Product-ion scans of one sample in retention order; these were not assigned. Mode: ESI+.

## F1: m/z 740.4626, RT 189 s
m/e        Height (%)
133.0886   15
151.0783   6
159.0808   6
177.1089   11
179.1046   6
191.0708   6
209.1037   8
229.1231   6
293.1657   7
297.1839   6
321.0602   6
372.2254   9
455.1994   6
465.2350   7
473.2463   7
723.4268   9
737.4186   12
740.4669   100

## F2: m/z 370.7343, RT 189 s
m/e        Height (%)
89.0607    66
103.0398   32
103.0769   17
121.0842   24
133.0838   100
134.0896   15
175.0953   16
177.1114   58
183.1466   17
211.1709   18
221.1396   17
252.1597   14
309.1652   16
324.1475   16
333.2196   16
351.2198   28
368.2078   15
369.1867   24

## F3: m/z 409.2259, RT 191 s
m/e        Height (%)
105.0657   11
107.0709   12
165.1029   15
179.1445   14
197.0541   11
199.0758   11
203.1321   11
206.0936   14
216.1092   14
228.0557   14
235.1436   11
244.0867   11
253.0902   12
263.0852   10
337.1480   14
394.1838   11
407.2085   24
409.2227   100

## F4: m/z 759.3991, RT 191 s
m/e        Height (%)
93.0671    10
133.1039   5
163.0380   6
167.0666   10
173.0557   6
194.1292   6
206.1311   7
286.0711   6
363.1729   6
400.1588   5
427.1318   6
431.1595   9
497.1813   5
701.3874   6
702.3828   6
755.4446   9
757.3074   7
759.3967   100

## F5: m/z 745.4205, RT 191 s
m/e        Height (%)
84.0474    100
94.0726    92
158.1129   63
173.0957   69
179.0724   67
285.1687   77
288.0507   59
291.1338   92
309.1537   82
313.1000   77
352.1233   68
387.1385   66
431.1880   87
433.1590   59
462.1998   65
559.2443   64
743.2602   87
743.3162   71

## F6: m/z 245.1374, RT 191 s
m/e        Height (%)
111.0788   11
122.0654   10
149.0973   19
165.1207   10
181.1183   8
191.1012   4
198.1819   6
209.1123   16
227.1251   31
228.1364   5
229.1389   4
245.1408   100

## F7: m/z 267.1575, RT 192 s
m/e        Height (%)
85.0627    7
95.0835    6
107.0497   11
121.0602   8
161.0951   7
163.1095   8
167.1099   6
173.0921   8
203.1397   7
209.1147   29
228.0954   6
228.1875   6
231.1352   8
233.1518   7
238.1941   8
242.9248   6
249.1481   33
267.1547   100

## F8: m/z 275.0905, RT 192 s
m/e        Height (%)
86.0951    46
97.0316    32
100.0765   25
107.0486   79
120.0773   24
131.0486   23
135.1140   23
164.0930   21
169.0423   29
169.1194   25
184.0679   43
217.1620   25
232.1854   22
234.9911   26
239.1270   23
241.1349   15
275.0897   100

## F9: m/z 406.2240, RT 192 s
m/e        Height (%)
89.0595    93
93.0424    19
127.0717   19
133.0854   47
163.0708   34
167.0711   24
177.1119   100
221.1358   37
222.0783   21
222.1324   32
231.0870   19
236.0880   22
236.1203   20
238.0755   19
265.1666   22
283.0867   22
371.2044   21
387.1607   23

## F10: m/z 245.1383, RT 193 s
m/e        Height (%)
109.1006   13
121.0930   14
135.1197   10
163.1175   19
169.0863   14
180.1139   11
181.1282   11
184.1389   18
227.1253   12
243.2309   8
245.1406   100

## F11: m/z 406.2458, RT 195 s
m/e        Height (%)
87.0449    10
88.0433    9
89.0607    62
91.0746    8
133.0870   100
172.0247   9
177.1107   67
179.0705   10
181.0569   9
203.0654   14
221.1431   28
222.1415   14
233.0800   26
265.1621   29
283.1754   28
351.2195   10
362.2201   9
371.2242   15

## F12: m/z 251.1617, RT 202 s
m/e        Height (%)
113.0570   5
114.0614   5
123.0806   7
138.0597   6
151.1122   10
169.1184   6
176.1540   3
211.1071   6
233.0916   6
251.1623   100

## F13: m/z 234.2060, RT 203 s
m/e        Height (%)
115.0545   11
126.0973   8
156.0560   10
158.1033   8
173.0943   7
186.1854   29
191.9828   2
195.0263   8
217.1275   14
234.2081   100

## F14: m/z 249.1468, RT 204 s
m/e        Height (%)
99.0466    16
159.1132   11
161.0951   9
175.0066   9
175.1047   9
212.1308   12
231.1353   10
249.1456   100

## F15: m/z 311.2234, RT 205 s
m/e        Height (%)
96.0899    60
119.0833   75
121.1048   52
125.1005   72
167.1405   60
169.0881   76
171.1138   88
179.0708   54
188.1039   53
193.1567   78
205.1226   74
205.1586   62
211.1001   100
216.1432   53
250.0660   64
275.2058   91
293.2134   83
309.2083   54

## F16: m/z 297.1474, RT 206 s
m/e        Height (%)
95.0483    17
95.0882    26
107.0507   22
110.0666   18
147.1131   16
169.1042   20
206.1234   16
211.0716   60
212.0802   23
225.0890   48
226.0981   33
237.0872   33
241.0866   21
242.0960   17
251.1700   18
257.2475   32
279.1394   100
280.1373   27

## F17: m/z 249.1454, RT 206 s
m/e        Height (%)
93.0685    7
95.0837    8
97.1002    7
142.8440   7
145.1033   7
189.1133   22
198.0482   5
222.1521   4
233.1633   5
249.1426   100

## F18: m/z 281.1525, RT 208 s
m/e        Height (%)
107.0497   29
117.0660   9
133.0629   20
147.0814   20
161.0924   24
171.1172   10
179.0698   12
187.1087   43
193.1395   12
195.0757   9
208.1515   9
211.0772   13
235.1274   9
243.1332   8
265.0174   9
265.1937   11
279.1599   14
281.1505   100

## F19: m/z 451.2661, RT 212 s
m/e        Height (%)
109.0625   13
177.0897   10
219.1207   12
223.0955   11
251.1652   9
268.1768   10
341.1985   10
357.2122   11
405.2129   10
415.2031   9
421.2770   12
433.2539   15
435.2720   11
449.1751   9
449.2139   18
449.2514   29
449.3066   14
451.2685   100

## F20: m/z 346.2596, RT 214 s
m/e        Height (%)
95.0896    22
101.0588   19
151.0360   20
172.0920   22
173.1303   20
187.1490   18
190.1038   33
207.1401   29
211.1293   45
214.1396   27
227.1733   26
237.1320   19
247.1281   20
291.1922   19
292.2127   22
293.2084   23
318.1432   21
346.2626   100

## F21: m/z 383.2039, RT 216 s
m/e        Height (%)
99.0429    15
125.0932   15
154.1272   15
167.0654   19
194.1029   14
199.0965   23
211.1761   19
215.1252   29
223.1304   18
265.1353   15
291.1824   17
307.1543   16
347.2172   28
365.2392   21
366.2145   30
367.2615   16
381.1878   24
383.2001   100

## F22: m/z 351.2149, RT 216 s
m/e        Height (%)
109.0673   7
127.0409   8
165.0880   8
166.0793   8
195.0983   10
199.0321   7
211.0991   7
217.0818   8
235.0558   8
236.1537   8
291.1504   7
315.2092   12
317.2045   7
332.2257   8
333.2058   7
349.1546   20
349.1961   65
351.2115   100

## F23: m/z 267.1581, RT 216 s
m/e        Height (%)
127.0717   11
133.1017   5
149.1035   6
159.0841   6
165.0863   6
167.1072   5
173.0618   5
179.1070   6
205.0836   7
206.0908   9
207.1358   7
217.0855   5
224.0989   9
236.1303   6
239.1510   6
248.1246   5
249.1492   15
267.1542   100

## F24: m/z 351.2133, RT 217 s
m/e        Height (%)
87.0479    5
99.0491    4
110.1002   4
165.0879   5
174.0969   5
175.1074   6
183.1101   5
187.0976   6
193.1246   5
211.1321   4
212.1391   5
269.1845   5
283.0472   4
327.1664   5
333.2085   5
349.1610   7
349.1975   31
351.2130   100

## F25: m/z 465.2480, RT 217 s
m/e        Height (%)
127.0818   15
167.1090   16
168.0379   15
181.1019   17
205.1167   17
217.1516   17
228.0293   15
399.2586   18
405.1946   16
405.2346   23
407.2017   16
409.2242   25
429.2257   22
431.2857   16
447.2284   19
463.2040   21
463.2759   44
465.2463   100

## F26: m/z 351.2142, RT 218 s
m/e        Height (%)
96.0867    4
99.0431    10
121.0630   4
129.0545   4
159.1176   6
173.1329   4
197.1345   4
211.1347   7
252.1627   4
257.1867   5
271.0151   4
317.2063   4
327.0942   4
333.2079   9
349.1623   6
349.1959   29
349.2269   6
351.2130   100

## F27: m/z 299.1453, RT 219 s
m/e        Height (%)
99.0465    11
107.0873   8
131.0867   12
133.0647   7
163.1533   7
187.1148   10
191.1096   7
198.1770   7
211.0768   24
257.2438   14
261.0129   7
263.1978   6
281.1008   8
281.1499   7
281.2147   10
283.1500   7
297.1427   7
299.1452   100

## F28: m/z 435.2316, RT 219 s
m/e        Height (%)
133.0822   36
148.0644   36
167.0699   77
175.1021   40
177.0501   51
177.1125   88
190.1000   36
191.0644   63
191.0910   38
192.1126   38
205.0838   100
245.1384   36
265.1104   45
296.0570   36
327.0804   39
395.7285   37
419.2188   52
433.2332   48

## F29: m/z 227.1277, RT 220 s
m/e        Height (%)
85.0270    3
93.0688    4
97.0993    3
111.0833   3
117.0685   3
135.1216   4
151.1022   3
163.1154   23
164.1168   3
181.1245   11
181.9506   3
191.1780   2
209.1187   8
209.1662   8
227.1292   100

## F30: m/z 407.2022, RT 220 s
m/e        Height (%)
123.0428   5
179.1132   7
189.1355   5
207.1006   6
215.1278   19
231.1491   5
233.1185   5
249.1054   7
251.1257   19
287.1250   5
293.1310   12
341.1199   6
355.2265   5
389.2024   5
391.2142   8
405.1844   9
405.2326   9
407.2078   100

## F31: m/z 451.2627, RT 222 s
m/e        Height (%)
103.0764   23
127.0786   23
129.0505   20
133.0836   55
177.1185   36
184.0731   23
243.1517   25
245.1338   19
251.1288   24
254.1398   24
271.1471   27
283.1780   24
293.2167   19
375.2553   22
391.2055   33
399.2159   25
441.2776   32
449.2479   100

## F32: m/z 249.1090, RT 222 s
m/e        Height (%)
105.0686   3
121.1018   13
123.1179   7
125.0902   9
127.0674   11
165.0911   8
171.0986   6
173.0944   7
176.1440   6
203.1821   8
207.1359   7
211.0928   7
231.1360   6
231.1740   7
233.2240   7
237.7840   1
249.1116   100

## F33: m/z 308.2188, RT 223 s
m/e        Height (%)
109.0984   2
145.0979   2
151.1103   2
155.0997   2
159.1165   2
176.0982   2
179.1285   5
201.1049   2
207.0512   2
247.1869   3
262.2151   4
263.2202   2
274.1864   2
290.2103   20
291.2100   3
292.1573   2
306.1299   2
308.2209   100

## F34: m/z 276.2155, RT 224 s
m/e        Height (%)
87.0415    11
88.0471    9
89.0582    7
105.0691   5
137.0791   6
143.1053   6
147.1199   9
158.1175   5
163.1155   9
165.0991   7
167.1056   6
213.1105   5
223.1573   7
228.9643   7
230.0049   7
231.1643   5
239.1709   5
276.2147   100

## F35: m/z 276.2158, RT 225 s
m/e        Height (%)
87.0429    13
95.0817    15
109.0663   16
123.0805   15
124.0486   14
139.0723   15
151.0757   14
156.0895   10
160.0332   17
171.1112   12
186.1801   15
187.1144   7
203.1218   15
216.9696   10
234.0538   17
258.1956   10
261.1145   15
276.2149   100

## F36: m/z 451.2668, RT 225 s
m/e        Height (%)
161.0639   7
167.1043   9
194.1135   7
211.1282   7
215.1221   9
227.1261   8
241.0991   7
245.1256   8
261.1321   7
266.1467   8
335.1888   13
337.1543   8
358.1081   12
431.2220   8
431.2513   7
433.2663   17
449.2502   19
451.2625   100

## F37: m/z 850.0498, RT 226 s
m/e        Height (%)
105.0713   19
131.0901   13
169.0919   18
193.0790   10
195.1005   10
235.1481   10
247.1326   11
261.1455   11
288.1676   12
351.2202   13
383.2224   10
543.9615   11
656.9788   10
675.9819   20
807.9979   100
809.0007   29
809.9943   10
850.0449   50

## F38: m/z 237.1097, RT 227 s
m/e        Height (%)
127.0711   11
164.1412   8
173.0932   7
191.1162   5
219.1935   4
220.1370   6
237.1065   100

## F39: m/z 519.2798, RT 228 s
m/e        Height (%)
87.0454    13
89.0591    42
117.0893   23
133.0840   77
163.0626   14
177.1115   100
219.1214   16
221.1467   20
243.1173   15
245.1286   12
265.1655   15
308.1026   12
309.1893   15
321.1465   14
335.1654   13
353.2291   13
371.2262   15
501.2817   11

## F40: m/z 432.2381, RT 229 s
m/e        Height (%)
95.0895    37
173.1203   59
195.1365   33
201.1145   37
205.1575   32
223.1282   37
240.1127   100
258.1183   37
259.1459   34
293.1884   38
304.1212   54
308.1661   35
310.1682   30
377.2148   43
395.1612   33
397.2592   30
415.2465   38
430.2530   32

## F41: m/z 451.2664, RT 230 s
m/e        Height (%)
105.0316   7
111.0814   12
123.0810   7
177.0525   9
191.1009   7
193.1081   8
206.0841   7
247.1213   7
252.1723   8
266.0519   7
267.1548   9
285.1137   8
303.0826   8
324.2524   8
351.1770   9
433.2520   11
449.2387   27
451.2684   100

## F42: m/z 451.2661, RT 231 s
m/e        Height (%)
111.0414   11
133.0871   8
203.1271   9
231.1222   10
231.1486   9
233.0820   10
249.0742   17
295.1843   9
393.2240   11
396.2512   9
406.2801   13
413.2372   11
431.2275   16
432.2512   15
433.2514   10
435.2775   9
449.2508   28
451.2687   100

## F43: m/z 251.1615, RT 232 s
m/e        Height (%)
167.1034   3
181.0188   3
187.1335   4
206.0240   2
233.1465   3
251.1634   100

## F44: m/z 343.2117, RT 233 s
m/e        Height (%)
99.0805    41
100.0491   34
100.0830   48
105.0343   81
121.0633   35
140.0676   31
141.0874   28
149.0589   26
163.0823   100
163.1129   34
183.1169   34
188.0999   29
238.1557   29
283.1036   29
309.2073   48
311.2261   29
325.2748   25
341.1494   35

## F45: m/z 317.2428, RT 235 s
m/e        Height (%)
122.9850   7
126.0567   9
149.0604   12
159.0788   6
167.0662   12
183.1111   6
197.0523   8
198.1852   100
199.1850   13
202.1244   6
240.2521   5
263.1930   4
271.1216   5
281.1780   6
289.0717   5
299.1992   6
302.1529   5
317.2437   71

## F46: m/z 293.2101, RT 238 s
m/e        Height (%)
101.0573   19
105.0721   14
120.0827   14
125.0933   24
162.1082   15
167.1089   13
173.1266   17
177.1295   21
179.1426   20
185.0451   19
239.1700   12
251.1765   12
273.0621   17
275.1967   68
276.2086   30
282.1597   15
291.1813   16
293.2141   100

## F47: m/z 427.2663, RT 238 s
m/e        Height (%)
133.0841   5
135.1149   5
143.1072   6
163.1145   4
167.0766   4
171.1057   6
181.9499   5
197.0795   5
209.1465   5
210.1141   4
251.1555   4
266.1486   4
339.1609   6
351.2288   11
395.2900   4
409.2133   4
425.2749   5
427.2636   100

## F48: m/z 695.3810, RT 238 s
m/e        Height (%)
122.0782   9
123.0788   12
133.1020   13
167.1036   11
169.0949   9
185.1361   11
203.1423   12
211.1303   10
251.1618   14
257.1521   10
265.1592   10
297.1170   14
335.1788   16
353.1638   10
385.1756   13
415.2496   11
693.3919   15
695.3730   100

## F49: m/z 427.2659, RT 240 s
m/e        Height (%)
93.0670    9
95.0551    10
101.0455   10
105.0719   14
118.0819   9
122.0630   10
125.0585   11
137.1297   10
143.1110   11
151.0827   10
185.0974   11
215.0980   9
219.2151   9
268.1831   9
305.1429   12
326.1859   9
425.2579   16
427.2646   100

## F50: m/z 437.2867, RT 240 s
m/e        Height (%)
121.0649   6
163.0690   6
167.0661   8
169.1143   6
177.1344   5
199.1285   10
239.1479   7
243.1730   6
251.2057   6
266.0996   7
299.1954   6
319.2164   5
339.2599   7
419.2684   7
420.2870   6
435.2402   24
435.2677   51
437.2846   100

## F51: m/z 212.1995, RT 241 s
m/e        Height (%)
99.0414    14
116.9618   19
123.9732   5
133.0997   24
170.9593   13
175.1505   55
193.1200   16
195.1139   8
212.1984   100

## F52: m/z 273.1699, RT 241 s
m/e        Height (%)
149.1363   20
185.0387   5
190.9790   17
236.1423   9
255.0293   20
255.1570   26
256.1835   13
273.1688   100

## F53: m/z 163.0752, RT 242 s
m/e        Height (%)
105.0332   36
163.0757   100

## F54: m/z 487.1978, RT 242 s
m/e        Height (%)
107.0480   3
153.0888   3
161.0643   3
165.0586   3
178.0637   4
187.1164   3
191.0668   3
193.0815   3
261.1078   16
315.1877   3
325.1433   100
326.1457   39
327.1497   7
358.1405   4
485.2289   4

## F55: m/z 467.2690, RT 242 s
m/e        Height (%)
91.0550    6
121.0368   6
139.0470   5
167.0699   6
178.0915   5
207.1147   6
251.1231   22
267.1151   7
351.1554   6
391.2040   6
413.2540   5
420.2415   6
448.2450   7
449.2673   25
450.2760   8
465.2311   11
465.2742   19
467.2697   100

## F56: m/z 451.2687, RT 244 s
m/e        Height (%)
149.1349   6
155.0777   7
200.1334   6
209.0773   18
245.1409   6
249.1484   6
265.1095   10
291.1553   10
309.1618   7
335.1816   34
336.1870   9
349.1903   6
391.2080   6
394.2312   6
414.2192   9
449.2546   43
449.3066   15
451.2698   100

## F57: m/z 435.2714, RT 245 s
m/e        Height (%)
123.0816   7
127.0771   5
161.0975   4
162.1443   5
165.0608   4
177.1153   5
185.1184   4
187.1102   4
193.0963   5
209.1109   7
211.1339   4
301.1172   4
319.1476   4
417.2584   5
419.2483   3
419.2813   4
433.2452   7
435.2698   100

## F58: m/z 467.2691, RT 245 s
m/e        Height (%)
121.0441   11
143.0731   6
163.0346   6
215.1423   6
245.0773   6
251.1233   8
252.1310   6
265.1427   6
269.1823   6
302.1601   6
417.2172   5
431.2500   7
431.2892   6
447.2579   7
449.2657   24
465.2001   8
465.2685   21
467.2705   100

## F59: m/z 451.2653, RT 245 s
m/e        Height (%)
89.0582    6
124.0787   7
133.0871   7
151.0732   6
185.1238   7
223.1378   6
244.1364   6
249.1561   7
309.1701   16
319.1941   7
335.1768   22
337.1916   8
391.2103   7
431.2520   6
433.2223   9
449.2505   39
449.2922   8
451.2672   100

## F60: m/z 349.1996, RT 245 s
m/e        Height (%)
116.0715   6
119.0794   8
147.1151   8
173.1306   14
189.1237   6
209.1174   7
220.0907   6
221.1179   6
224.1289   10
259.1548   8
295.1724   6
295.2230   6
312.2169   8
315.1780   9
330.1907   6
333.2077   7
347.2490   6
349.1973   100

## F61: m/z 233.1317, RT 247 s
m/e        Height (%)
139.1101   13
155.0832   13
178.0800   10
191.0762   11
203.0846   10
215.0832   11
233.1344   100

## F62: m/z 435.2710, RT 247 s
m/e        Height (%)
159.0798   4
161.0647   4
163.1172   3
179.1539   4
181.1199   6
226.0879   4
248.1540   3
289.1498   4
319.1588   4
337.2470   4
361.1702   4
389.1372   4
399.2212   3
417.2632   5
419.2768   3
433.2200   6
433.2589   13
435.2720   100

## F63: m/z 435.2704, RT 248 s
m/e        Height (%)
97.1034    6
99.0395    5
101.0633   6
130.0619   4
134.0419   5
147.0713   5
163.0723   8
179.1442   6
183.0728   5
187.0987   4
217.1213   5
234.0799   5
240.1552   5
261.0890   4
319.1541   11
417.2689   5
433.2624   9
435.2730   100

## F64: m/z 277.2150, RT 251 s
m/e        Height (%)
91.0519    7
93.0677    7
95.0459    7
105.0687   9
128.1130   9
131.0868   10
149.1310   9
155.0869   16
163.1078   23
167.1096   12
191.0840   17
205.1012   12
219.1372   8
233.1359   16
242.1961   8
259.2115   7
275.1971   8
277.2181   100

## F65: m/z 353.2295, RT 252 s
m/e        Height (%)
95.0873    2
127.0787   5
127.1095   3
135.0736   2
175.1037   3
183.0983   2
190.1261   3
223.1255   4
225.0510   2
248.0827   2
279.0984   2
288.2054   3
305.1711   2
315.2017   3
317.1999   2
325.1767   3
351.2078   25
353.2275   100

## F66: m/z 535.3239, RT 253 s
m/e        Height (%)
87.0482    9
124.0798   12
125.0987   13
133.0818   12
149.0874   11
175.1060   16
177.1089   33
220.0949   9
221.1368   20
223.0992   11
251.1642   15
307.1568   10
313.2119   12
365.2467   9
518.3113   13
519.3043   10
533.3070   38
535.3248   100

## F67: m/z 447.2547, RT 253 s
m/e        Height (%)
95.0868    9
125.0599   8
125.0930   6
133.0893   8
151.0739   6
167.0317   6
193.1196   6
203.1077   7
269.1940   7
275.1326   7
279.1247   6
292.1622   6
303.1655   6
309.1101   6
333.1654   7
355.1738   6
445.2281   8
447.2530   100

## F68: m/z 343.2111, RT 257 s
m/e        Height (%)
99.0461    39
119.0852   27
163.0735   61
163.1157   43
164.0742   38
177.0895   36
207.1107   35
233.1821   41
244.1819   31
251.1821   26
261.2233   29
265.0814   31
283.1817   25
291.1999   30
309.2069   100
325.1903   53
326.2206   26
343.2076   28

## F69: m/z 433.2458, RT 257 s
m/e        Height (%)
125.0966   10
171.0997   13
189.1112   20
208.0749   4
217.1459   7
226.0842   8
227.1257   71
228.1296   8
245.1364   100
246.1441   16
265.1642   4
295.1544   7
397.2171   9
415.2295   54
416.2291   9
417.2191   4
431.1990   4
431.2517   4

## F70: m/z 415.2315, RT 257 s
m/e        Height (%)
102.0644   10
143.0720   10
144.1114   9
189.1130   22
192.1422   8
223.1284   9
227.1304   11
227.1485   10
251.0686   11
261.1555   9
297.1720   9
313.2046   9
327.1203   9
338.1939   9
361.2382   8
362.2599   8
397.2465   13
415.2344   100

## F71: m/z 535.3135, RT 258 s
m/e        Height (%)
126.0967   3
147.1170   4
191.0896   3
195.0657   3
213.1173   3
237.1097   3
245.1615   4
265.1428   3
317.1710   3
319.1492   3
357.2122   3
374.3642   3
419.2330   4
437.2551   3
491.2923   5
517.3103   6
533.3099   8
535.3105   100

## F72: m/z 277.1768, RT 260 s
m/e        Height (%)
121.0690   10
143.1110   7
147.1214   12
149.0916   10
161.0549   11
193.1220   11
199.1496   10
217.1455   100
218.1512   14
219.2123   9
229.9996   13
233.0733   7
233.1417   16
243.1549   7
260.1782   3
261.1815   5
273.1333   12
277.1775   22

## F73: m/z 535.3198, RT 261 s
m/e        Height (%)
89.0584    15
97.0300    10
179.1009   13
193.1267   10
233.1264   10
245.1435   11
265.1742   12
307.1954   10
309.1661   25
311.1443   11
335.1511   17
339.1126   10
349.1599   11
394.2183   11
419.2277   11
532.2968   12
533.3086   62
535.3166   100

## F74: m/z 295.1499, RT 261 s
m/e        Height (%)
91.0516    20
93.0682    16
109.0969   14
149.1340   22
151.1124   22
177.1622   29
178.0774   9
179.1046   17
179.1420   18
193.0414   14
235.0551   13
237.2152   14
256.2628   17
277.2201   40
293.1385   15
293.1677   24
295.1499   100

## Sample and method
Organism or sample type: Homo sapiens
Mass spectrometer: maXis
Preparation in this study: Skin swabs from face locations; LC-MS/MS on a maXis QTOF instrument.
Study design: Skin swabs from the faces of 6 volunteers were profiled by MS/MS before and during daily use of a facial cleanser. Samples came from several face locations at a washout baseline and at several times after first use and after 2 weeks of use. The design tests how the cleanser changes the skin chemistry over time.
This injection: treatment: Colgate facial cleanser; material: facial skin swab; time: day 1, 24 hours after first use
Dataset: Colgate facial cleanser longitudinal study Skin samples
